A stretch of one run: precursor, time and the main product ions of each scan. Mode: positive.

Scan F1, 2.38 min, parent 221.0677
187.098, 8%
186.094, 100%
185.086, 71%
170.073, 5%
169.069, 9%
159.083, 5%
108.074, 76%
107.065, 26%

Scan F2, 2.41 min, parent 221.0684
187.096, 10%
186.094, 100%
185.086, 82%
170.077, 4%
169.068, 6%
159.084, 10%
109.076, 7%
108.073, 77%
107.066, 29%

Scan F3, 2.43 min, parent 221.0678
187.096, 11%
186.093, 100%
185.086, 76%
170.076, 9%
169.069, 6%
159.084, 6%
109.075, 4%
108.073, 82%
107.065, 31%

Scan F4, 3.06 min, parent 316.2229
128.111, 9%
124.127, 6%
123.122, 27%
115.045, 23%
103.100, 10%
102.096, 100%
81.075, 9%

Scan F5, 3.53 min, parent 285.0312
157.017, 5%
156.016, 97%
130.022, 11%
120.060, 4%
110.065, 8%
109.053, 5%
108.050, 100%
92.055, 59%

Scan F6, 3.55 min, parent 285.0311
157.019, 5%
156.016, 86%
130.021, 10%
120.061, 5%
110.065, 11%
109.052, 5%
108.050, 100%
93.058, 5%
92.055, 69%

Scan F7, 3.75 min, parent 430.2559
242.143, 10%
217.130, 13%
216.127, 100%
159.070, 31%
123.122, 15%
115.044, 12%
99.049, 7%
84.087, 4%

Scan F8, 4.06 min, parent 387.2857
206.138, 11%
205.136, 100%
178.123, 16%

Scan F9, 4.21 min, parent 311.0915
245.107, 12%
230.083, 5%
218.027, 7%
173.063, 7%
157.084, 6%
156.081, 100%
156.016, 39%
155.073, 8%
154.066, 10%
108.049, 37%
92.055, 20%

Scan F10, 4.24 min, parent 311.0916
245.107, 10%
230.083, 5%
218.027, 7%
173.063, 8%
157.084, 6%
156.081, 100%
156.016, 41%
155.073, 8%
154.066, 12%
141.058, 4%
127.055, 4%
108.049, 39%
92.055, 25%

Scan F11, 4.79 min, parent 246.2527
228.236, 100%
102.096, 21%
88.081, 43%

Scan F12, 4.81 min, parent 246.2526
228.236, 100%
149.017, 16%
106.091, 87%
102.097, 43%
88.081, 76%

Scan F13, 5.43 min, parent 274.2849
257.274, 22%
256.267, 100%
230.252, 21%
212.235, 15%
149.018, 13%
106.091, 63%
102.098, 33%
88.081, 40%
70.071, 19%

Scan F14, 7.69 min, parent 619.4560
558.019, 21%
540.006, 100%
477.989, 29%
475.998, 15%
413.979, 12%
393.966, 19%
331.960, 14%

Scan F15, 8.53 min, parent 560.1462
359.070, 41%
358.070, 100%
357.062, 49%
356.080, 41%
303.060, 44%
302.059, 50%
301.063, 85%
300.073, 47%
287.010, 74%
227.043, 40%
226.046, 37%
225.064, 97%
224.071, 47%
223.068, 69%

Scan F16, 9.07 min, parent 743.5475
737.503, 57%
679.464, 73%
621.427, 78%
563.381, 62%
505.332, 82%
467.311, 66%
447.290, 75%
438.292, 64%
409.271, 69%
389.257, 100%
186.129, 43%
175.135, 92%
157.127, 65%
117.098, 77%

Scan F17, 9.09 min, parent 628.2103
371.104, 21%
359.031, 28%
357.070, 20%
356.073, 39%
355.072, 100%
300.065, 15%
299.065, 59%
286.013, 11%
285.013, 46%
281.054, 11%
225.047, 28%
224.067, 13%
223.067, 64%
167.060, 11%

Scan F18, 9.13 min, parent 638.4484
636.156, 17%
635.148, 43%
617.903, 12%
617.411, 31%
417.253, 17%
354.082, 11%
203.131, 13%
184.892, 16%
175.139, 18%
133.091, 15%
117.095, 29%
99.086, 20%
87.050, 100%

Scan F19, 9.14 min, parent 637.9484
636.148, 16%
635.151, 22%
618.404, 9%
617.906, 8%
617.414, 14%
563.384, 8%
341.200, 8%
203.131, 13%
184.893, 12%
157.127, 9%
117.095, 19%
87.050, 100%
81.037, 13%

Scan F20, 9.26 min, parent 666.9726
525.361, 12%
496.334, 12%
389.250, 15%
341.197, 15%
261.175, 13%
203.133, 43%
157.109, 12%
117.097, 12%
87.049, 100%
81.037, 23%

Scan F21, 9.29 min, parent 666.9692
649.422, 11%
621.416, 13%
496.337, 14%
417.246, 15%
341.198, 18%
261.167, 12%
233.180, 15%
203.132, 25%
184.892, 11%
175.137, 25%
145.088, 13%
117.096, 37%
115.079, 12%
87.050, 100%

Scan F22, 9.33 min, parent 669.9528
518.347, 33%
417.249, 22%
284.815, 22%
233.181, 21%
203.133, 28%
184.894, 27%
175.141, 24%
117.097, 27%
99.088, 27%
87.049, 100%

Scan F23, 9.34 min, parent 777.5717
737.499, 46%
679.458, 38%
607.410, 38%
505.336, 53%
467.316, 41%
438.286, 39%
431.279, 41%
389.257, 39%
233.174, 58%
175.136, 100%
157.127, 56%
117.096, 96%
99.085, 75%
87.049, 38%

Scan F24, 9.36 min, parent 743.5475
737.504, 68%
679.458, 65%
621.428, 64%
505.333, 74%
467.314, 57%
447.295, 51%
438.287, 58%
409.273, 52%
380.250, 47%
175.136, 91%
157.127, 66%
157.105, 47%
117.095, 100%
115.080, 62%

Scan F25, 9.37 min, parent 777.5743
665.445, 38%
563.376, 40%
489.329, 45%
467.313, 45%
447.294, 52%
438.287, 35%
389.253, 51%
233.175, 54%
186.129, 61%
175.138, 73%
157.125, 50%
117.096, 100%
115.081, 52%
99.086, 55%

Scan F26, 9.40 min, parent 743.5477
737.507, 45%
621.416, 59%
563.375, 51%
505.336, 56%
447.296, 69%
438.290, 49%
409.271, 52%
233.179, 67%
186.128, 68%
175.139, 99%
157.108, 45%
117.098, 100%
108.091, 47%
99.085, 48%

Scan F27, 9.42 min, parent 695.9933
681.439, 10%
675.458, 14%
621.430, 10%
525.358, 9%
468.302, 10%
410.261, 9%
284.819, 10%
233.179, 11%
203.132, 21%
177.117, 9%
175.135, 17%
157.127, 15%
117.095, 31%
87.050, 100%

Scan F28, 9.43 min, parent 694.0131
691.469, 22%
649.424, 12%
496.339, 13%
489.326, 12%
417.258, 12%
341.191, 13%
261.174, 16%
233.176, 16%
203.131, 29%
175.139, 27%
133.092, 15%
117.094, 33%
115.081, 16%
87.050, 100%

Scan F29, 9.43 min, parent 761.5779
737.505, 50%
621.422, 38%
563.384, 43%
505.340, 46%
496.333, 50%
467.310, 58%
447.293, 38%
438.285, 41%
389.251, 46%
380.250, 46%
233.179, 70%
175.138, 99%
157.126, 55%
117.095, 100%

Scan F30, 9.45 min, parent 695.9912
675.449, 12%
591.378, 8%
563.376, 11%
417.256, 9%
233.177, 13%
203.132, 27%
190.907, 9%
175.139, 24%
157.128, 9%
117.097, 35%
115.082, 11%
99.087, 11%
87.050, 100%
81.037, 10%

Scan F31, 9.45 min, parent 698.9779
696.983, 16%
696.721, 32%
696.467, 37%
696.228, 43%
695.979, 47%
695.716, 17%
675.455, 21%
649.436, 14%
261.175, 16%
203.131, 25%
200.124, 14%
175.140, 15%
117.094, 21%
87.050, 100%

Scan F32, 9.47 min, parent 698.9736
696.975, 21%
696.716, 28%
696.463, 36%
696.224, 52%
695.972, 47%
695.724, 20%
695.468, 16%
675.949, 17%
203.132, 27%
184.896, 18%
117.095, 42%
99.083, 15%
87.049, 100%
81.038, 14%

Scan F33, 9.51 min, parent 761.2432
679.463, 64%
563.378, 46%
525.351, 54%
505.330, 51%
496.328, 44%
467.308, 47%
447.297, 52%
409.270, 58%
389.252, 46%
380.249, 63%
233.178, 48%
175.137, 78%
117.096, 100%
87.050, 41%

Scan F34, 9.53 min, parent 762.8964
737.507, 65%
679.462, 68%
621.415, 56%
563.379, 80%
505.333, 66%
496.336, 41%
447.294, 89%
438.294, 62%
409.271, 56%
389.256, 55%
233.179, 64%
175.136, 68%
117.096, 100%
115.080, 50%

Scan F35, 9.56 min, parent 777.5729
723.493, 47%
665.443, 50%
621.425, 46%
518.343, 51%
491.320, 49%
489.321, 44%
460.304, 44%
447.298, 44%
433.280, 52%
233.177, 68%
175.137, 95%
157.127, 72%
117.096, 100%
115.080, 55%

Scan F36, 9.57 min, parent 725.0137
704.970, 10%
449.305, 6%
359.203, 6%
319.219, 7%
261.176, 9%
233.175, 17%
229.146, 8%
203.133, 29%
200.125, 8%
175.139, 14%
117.096, 29%
115.080, 15%
97.070, 6%
87.050, 100%

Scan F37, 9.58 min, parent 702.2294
429.090, 20%
371.104, 26%
360.032, 14%
359.030, 44%
357.071, 18%
356.072, 37%
355.072, 100%
300.065, 15%
299.064, 58%
285.012, 33%
281.053, 11%
225.048, 21%
223.067, 54%
167.060, 13%

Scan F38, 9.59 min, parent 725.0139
704.470, 7%
679.455, 9%
457.278, 7%
291.224, 8%
284.824, 8%
233.176, 8%
203.131, 22%
175.137, 16%
157.128, 11%
117.096, 17%
115.080, 9%
108.091, 8%
99.086, 11%
87.049, 100%

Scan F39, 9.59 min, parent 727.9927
704.974, 15%
704.472, 17%
417.247, 13%
341.195, 11%
233.177, 12%
203.132, 29%
200.126, 17%
175.136, 23%
117.096, 29%
115.081, 15%
108.092, 11%
99.084, 11%
87.050, 100%
81.035, 13%

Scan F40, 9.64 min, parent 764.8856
737.507, 76%
563.380, 59%
525.351, 60%
505.337, 60%
496.331, 62%
467.314, 86%
447.297, 61%
438.293, 67%
409.269, 73%
389.254, 69%
233.179, 63%
186.128, 62%
175.136, 100%
117.096, 89%

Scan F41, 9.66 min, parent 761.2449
737.505, 79%
679.463, 70%
621.420, 70%
563.376, 59%
525.353, 75%
505.336, 98%
496.334, 62%
467.311, 76%
447.295, 77%
438.293, 84%
409.268, 55%
389.254, 59%
175.136, 77%
117.095, 100%

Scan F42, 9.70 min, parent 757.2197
737.506, 55%
679.462, 50%
621.419, 70%
563.380, 62%
505.340, 61%
447.295, 58%
389.252, 47%
233.179, 69%
186.129, 51%
175.137, 100%
157.127, 70%
117.096, 87%
108.092, 44%
87.050, 79%

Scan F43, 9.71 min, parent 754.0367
737.506, 17%
621.421, 23%
563.375, 25%
505.332, 17%
467.308, 19%
447.295, 36%
438.287, 29%
233.180, 41%
203.131, 27%
175.137, 58%
157.124, 18%
117.096, 69%
115.080, 27%
87.049, 100%

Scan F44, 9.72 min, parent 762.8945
737.501, 60%
679.462, 59%
621.423, 52%
525.354, 57%
505.335, 45%
496.330, 56%
467.311, 64%
447.292, 59%
438.292, 55%
409.271, 59%
389.254, 50%
233.178, 45%
175.137, 76%
117.096, 100%

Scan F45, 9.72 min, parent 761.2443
737.503, 55%
679.461, 64%
563.380, 58%
525.352, 65%
505.336, 64%
496.335, 61%
467.312, 65%
447.294, 75%
438.294, 78%
409.267, 68%
380.249, 54%
233.179, 62%
175.138, 88%
117.096, 100%

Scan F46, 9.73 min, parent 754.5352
621.421, 19%
563.381, 20%
505.335, 23%
447.292, 35%
389.254, 20%
380.247, 17%
233.178, 31%
203.130, 18%
175.137, 62%
157.127, 35%
137.113, 18%
117.097, 44%
115.081, 25%
87.050, 100%

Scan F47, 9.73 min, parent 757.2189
737.508, 49%
679.462, 65%
621.418, 54%
563.376, 55%
505.337, 70%
496.333, 45%
447.295, 88%
409.268, 42%
233.178, 72%
175.137, 94%
157.126, 44%
117.096, 100%
108.091, 43%
87.050, 95%

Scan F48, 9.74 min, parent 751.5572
679.453, 18%
621.417, 17%
505.333, 25%
447.298, 17%
233.179, 44%
203.132, 16%
186.127, 16%
175.138, 48%
157.127, 26%
117.096, 59%
108.092, 28%
99.085, 25%
87.050, 100%
81.037, 18%

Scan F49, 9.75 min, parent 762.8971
737.505, 76%
679.457, 68%
621.420, 74%
563.375, 74%
525.353, 59%
505.336, 96%
496.332, 64%
467.310, 86%
447.295, 81%
438.290, 75%
409.272, 70%
380.249, 59%
175.137, 89%
117.095, 100%

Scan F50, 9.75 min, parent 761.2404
737.503, 51%
679.461, 69%
621.417, 50%
563.380, 60%
525.351, 51%
505.336, 61%
496.334, 64%
467.311, 100%
447.294, 66%
438.291, 75%
409.270, 64%
389.255, 52%
175.137, 71%
117.095, 72%

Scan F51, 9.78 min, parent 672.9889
670.441, 40%
669.938, 47%
669.434, 45%
424.278, 30%
419.259, 35%
313.203, 32%
233.182, 28%
175.138, 50%
157.127, 100%
133.090, 46%
117.097, 74%
115.080, 30%
99.086, 44%
87.051, 36%

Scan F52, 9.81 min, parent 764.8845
737.503, 68%
679.462, 76%
563.378, 71%
554.376, 61%
525.353, 57%
505.336, 63%
496.332, 81%
467.311, 100%
447.294, 87%
438.290, 79%
409.270, 72%
380.251, 56%
175.137, 73%
117.096, 63%

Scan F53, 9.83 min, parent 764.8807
737.502, 61%
679.460, 57%
525.354, 57%
505.337, 61%
496.333, 76%
467.312, 82%
447.295, 67%
438.289, 100%
409.268, 69%
389.253, 66%
380.248, 59%
233.180, 49%
175.137, 55%
117.096, 69%

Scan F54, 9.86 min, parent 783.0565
780.207, 26%
779.873, 65%
779.539, 90%
779.203, 100%
764.529, 14%
764.192, 16%
261.172, 17%
233.182, 13%
203.130, 24%
175.139, 20%
145.091, 18%
117.097, 13%
99.088, 12%
87.050, 59%

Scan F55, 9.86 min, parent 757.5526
737.502, 51%
679.461, 67%
621.421, 73%
563.375, 86%
525.351, 53%
505.335, 73%
447.295, 81%
438.290, 63%
389.255, 69%
233.179, 75%
186.127, 59%
175.137, 87%
157.127, 64%
117.096, 100%

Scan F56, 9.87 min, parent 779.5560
679.466, 23%
621.415, 24%
576.385, 25%
563.382, 24%
489.328, 33%
447.292, 24%
438.293, 26%
431.786, 24%
203.132, 31%
175.137, 43%
157.108, 26%
117.096, 58%
99.086, 25%
87.049, 100%

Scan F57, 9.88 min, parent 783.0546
780.200, 20%
779.869, 77%
779.538, 93%
779.204, 100%
764.530, 30%
764.192, 12%
261.177, 11%
233.176, 16%
203.132, 26%
145.091, 13%
117.096, 17%
115.080, 11%
99.087, 11%
87.050, 92%

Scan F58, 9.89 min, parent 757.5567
737.501, 62%
679.462, 48%
621.424, 44%
563.379, 68%
505.339, 58%
467.313, 43%
447.295, 77%
438.293, 45%
409.272, 54%
389.253, 51%
233.177, 49%
175.138, 65%
157.127, 44%
117.096, 100%

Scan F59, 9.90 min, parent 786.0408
784.199, 15%
783.870, 14%
783.536, 26%
783.202, 17%
765.193, 19%
764.862, 21%
764.524, 48%
764.194, 25%
284.817, 24%
233.179, 28%
203.131, 19%
200.125, 17%
99.086, 16%
87.050, 100%

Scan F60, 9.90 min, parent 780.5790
778.872, 100%
547.368, 9%
525.356, 13%
496.329, 15%
467.313, 13%
447.297, 10%
431.283, 12%
409.272, 13%
380.252, 9%
233.178, 10%
203.134, 13%
175.138, 10%
117.096, 17%
87.050, 34%

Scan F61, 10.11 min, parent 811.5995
709.467, 19%
583.394, 23%
511.341, 35%
467.315, 18%
453.298, 29%
424.274, 26%
409.265, 18%
233.178, 27%
175.137, 23%
157.128, 26%
117.096, 100%
115.079, 25%
99.087, 36%
87.049, 35%

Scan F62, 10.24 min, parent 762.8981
737.508, 46%
679.462, 73%
621.422, 54%
505.332, 59%
496.332, 51%
467.315, 46%
447.293, 77%
438.294, 68%
409.269, 52%
389.250, 53%
380.249, 49%
175.136, 49%
117.096, 100%
99.085, 45%

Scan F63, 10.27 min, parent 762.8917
737.503, 45%
679.457, 46%
563.381, 74%
554.375, 65%
496.327, 50%
467.309, 81%
447.296, 57%
438.291, 85%
409.273, 58%
389.258, 56%
175.139, 90%
157.128, 73%
117.096, 100%
99.085, 46%

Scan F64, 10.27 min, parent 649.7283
647.432, 100%
554.373, 42%
525.852, 43%
525.352, 68%
505.343, 49%
497.326, 39%
496.336, 52%
468.303, 56%
447.293, 45%
438.286, 52%
417.265, 58%
409.274, 45%
157.127, 48%
117.096, 85%

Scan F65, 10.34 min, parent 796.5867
781.531, 48%
525.352, 51%
505.334, 48%
489.325, 54%
460.305, 56%
447.294, 48%
433.280, 61%
431.282, 48%
409.272, 52%
373.242, 48%
233.178, 55%
175.138, 94%
157.126, 67%
117.096, 100%

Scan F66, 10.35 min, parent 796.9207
518.347, 55%
505.335, 48%
489.325, 57%
467.309, 50%
460.307, 67%
447.295, 60%
438.290, 62%
409.269, 50%
313.203, 56%
233.180, 56%
179.121, 54%
175.138, 77%
157.127, 86%
117.096, 100%

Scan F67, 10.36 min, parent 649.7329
647.428, 100%
623.407, 48%
583.392, 51%
554.374, 46%
525.354, 58%
496.826, 58%
496.335, 62%
447.295, 52%
438.800, 50%
438.291, 74%
410.262, 82%
409.268, 91%
175.138, 53%
117.095, 67%

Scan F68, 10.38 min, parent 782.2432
737.502, 71%
679.459, 58%
621.419, 60%
563.379, 70%
505.336, 59%
496.335, 60%
467.313, 66%
447.297, 57%
438.291, 59%
409.270, 72%
186.127, 74%
175.137, 91%
157.127, 65%
117.095, 100%

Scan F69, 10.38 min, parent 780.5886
737.498, 64%
621.419, 60%
554.378, 65%
525.356, 70%
505.333, 62%
496.333, 84%
467.315, 100%
447.295, 80%
438.292, 78%
409.269, 70%
389.255, 67%
233.180, 56%
175.136, 81%
117.096, 83%

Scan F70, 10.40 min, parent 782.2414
737.503, 66%
679.461, 53%
621.421, 49%
563.383, 55%
505.336, 52%
496.334, 47%
467.313, 57%
447.294, 51%
438.292, 66%
186.128, 49%
175.137, 59%
157.126, 46%
117.096, 100%
99.085, 52%

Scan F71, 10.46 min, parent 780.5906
737.500, 68%
679.470, 73%
563.375, 58%
554.377, 58%
525.353, 59%
505.336, 73%
496.335, 100%
467.816, 64%
467.315, 65%
447.295, 71%
438.292, 65%
409.271, 90%
175.137, 75%
117.097, 94%

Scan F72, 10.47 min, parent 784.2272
737.507, 52%
679.460, 61%
554.371, 50%
525.860, 57%
525.355, 81%
505.333, 60%
496.334, 74%
467.310, 100%
447.298, 69%
438.292, 100%
409.271, 56%
389.254, 52%
186.128, 55%
117.096, 62%

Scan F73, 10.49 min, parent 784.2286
563.379, 44%
554.373, 49%
525.353, 70%
505.338, 52%
496.833, 42%
496.331, 67%
467.807, 44%
467.311, 100%
447.296, 75%
438.792, 45%
438.291, 77%
175.139, 42%
157.127, 44%
117.096, 76%

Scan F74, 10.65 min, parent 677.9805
667.432, 60%
665.448, 58%
583.397, 67%
554.874, 72%
554.371, 65%
533.350, 70%
525.354, 84%
505.335, 68%
496.334, 89%
467.312, 67%
438.794, 72%
233.179, 58%
175.138, 100%
117.094, 87%

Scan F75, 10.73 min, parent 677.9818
583.392, 51%
525.351, 57%
505.337, 59%
496.835, 57%
496.331, 100%
467.312, 61%
447.294, 60%
438.292, 68%
431.279, 51%
409.268, 54%
389.254, 52%
380.251, 66%
175.137, 73%
87.049, 47%

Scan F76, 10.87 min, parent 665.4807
663.450, 21%
663.200, 34%
662.951, 60%
662.703, 100%
662.460, 48%
584.385, 18%
525.351, 32%
467.310, 21%
438.293, 22%
409.773, 17%
226.954, 27%
158.968, 18%
117.095, 25%
87.048, 18%

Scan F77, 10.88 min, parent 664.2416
662.707, 100%
662.455, 56%
642.440, 18%
555.369, 20%
496.328, 21%
468.309, 21%
467.816, 21%
467.307, 26%
431.280, 20%
409.268, 22%
380.247, 17%
226.958, 36%
175.138, 24%
117.095, 34%

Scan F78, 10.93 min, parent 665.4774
663.445, 58%
663.205, 79%
662.952, 93%
662.711, 79%
662.454, 100%
525.354, 33%
496.837, 34%
496.329, 32%
467.308, 42%
438.292, 42%
409.272, 61%
226.954, 45%
175.138, 36%
117.095, 36%

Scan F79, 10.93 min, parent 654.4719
652.447, 31%
652.195, 60%
651.951, 100%
651.695, 93%
651.442, 96%
612.915, 13%
612.416, 14%
525.353, 19%
505.341, 14%
409.268, 15%
226.953, 21%
158.971, 17%
117.096, 20%
87.050, 29%

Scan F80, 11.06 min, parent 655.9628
621.424, 64%
504.332, 69%
496.335, 90%
475.307, 88%
467.312, 66%
447.299, 89%
446.286, 94%
431.282, 61%
417.262, 66%
226.954, 100%
216.926, 78%
186.127, 70%
175.137, 84%
158.967, 86%

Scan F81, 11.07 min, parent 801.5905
796.549, 60%
795.536, 64%
737.498, 60%
679.465, 63%
525.860, 55%
496.337, 63%
467.810, 68%
467.305, 83%
447.289, 66%
438.788, 59%
438.290, 100%
409.272, 88%
380.247, 67%
117.097, 56%

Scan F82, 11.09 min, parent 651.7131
648.436, 57%
583.399, 71%
554.370, 100%
525.848, 67%
525.352, 76%
505.330, 65%
496.833, 78%
496.333, 76%
467.821, 74%
467.315, 89%
438.793, 58%
438.296, 63%
389.254, 67%
117.094, 52%

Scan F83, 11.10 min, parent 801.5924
795.540, 53%
737.508, 46%
554.376, 55%
525.356, 56%
496.329, 45%
467.310, 100%
438.795, 72%
438.291, 85%
409.264, 76%
226.953, 54%
186.130, 59%
175.140, 46%
117.094, 82%
99.087, 54%

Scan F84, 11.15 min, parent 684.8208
681.961, 29%
681.725, 34%
681.468, 35%
681.221, 100%
671.455, 26%
667.196, 30%
666.929, 25%
583.400, 25%
438.288, 41%
233.181, 42%
203.133, 28%
175.135, 26%
117.095, 33%
87.051, 66%

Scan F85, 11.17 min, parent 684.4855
681.728, 37%
681.468, 68%
681.214, 85%
680.964, 100%
680.713, 34%
482.330, 22%
261.174, 24%
203.132, 27%
175.135, 26%
157.127, 34%
117.096, 31%
115.083, 27%
99.085, 25%
87.050, 92%

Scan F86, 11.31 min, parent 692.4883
689.454, 62%
583.394, 91%
555.385, 56%
525.350, 66%
496.330, 71%
468.315, 56%
467.313, 100%
409.267, 58%
389.258, 54%
380.249, 58%
226.954, 83%
175.137, 58%
117.097, 60%
87.051, 56%

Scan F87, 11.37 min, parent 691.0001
689.439, 35%
688.987, 28%
688.721, 71%
688.474, 100%
688.222, 99%
688.138, 26%
687.969, 81%
612.418, 22%
467.312, 48%
438.287, 27%
409.272, 29%
226.960, 24%
175.138, 22%
117.096, 68%

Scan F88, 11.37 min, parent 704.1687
679.476, 36%
583.394, 42%
505.341, 41%
496.338, 52%
475.297, 36%
467.308, 58%
438.293, 49%
409.269, 62%
255.161, 39%
233.180, 35%
226.957, 70%
157.126, 38%
117.095, 50%
87.050, 100%

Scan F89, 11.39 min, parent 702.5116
699.473, 59%
699.228, 30%
698.952, 48%
533.338, 21%
467.312, 26%
438.296, 29%
351.227, 27%
261.174, 21%
226.956, 61%
200.127, 23%
175.136, 28%
158.968, 33%
117.096, 46%
87.049, 100%

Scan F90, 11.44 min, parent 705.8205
704.228, 27%
703.981, 25%
703.724, 60%
703.476, 100%
703.226, 78%
702.977, 93%
690.473, 22%
505.333, 21%
261.169, 21%
226.956, 45%
145.091, 20%
117.096, 41%
87.049, 89%
81.037, 21%

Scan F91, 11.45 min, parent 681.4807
679.458, 88%
678.408, 100%
583.395, 71%
555.378, 56%
554.874, 60%
525.849, 67%
525.350, 97%
496.327, 54%
467.311, 50%
439.275, 50%
380.254, 51%
233.178, 53%
175.138, 51%
117.097, 54%

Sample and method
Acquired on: impact
Method: LC-MS C18 positive ESI, maXis Impact
Run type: blank
Keywords: Chagas, fecal, Trypanosoma cruzi
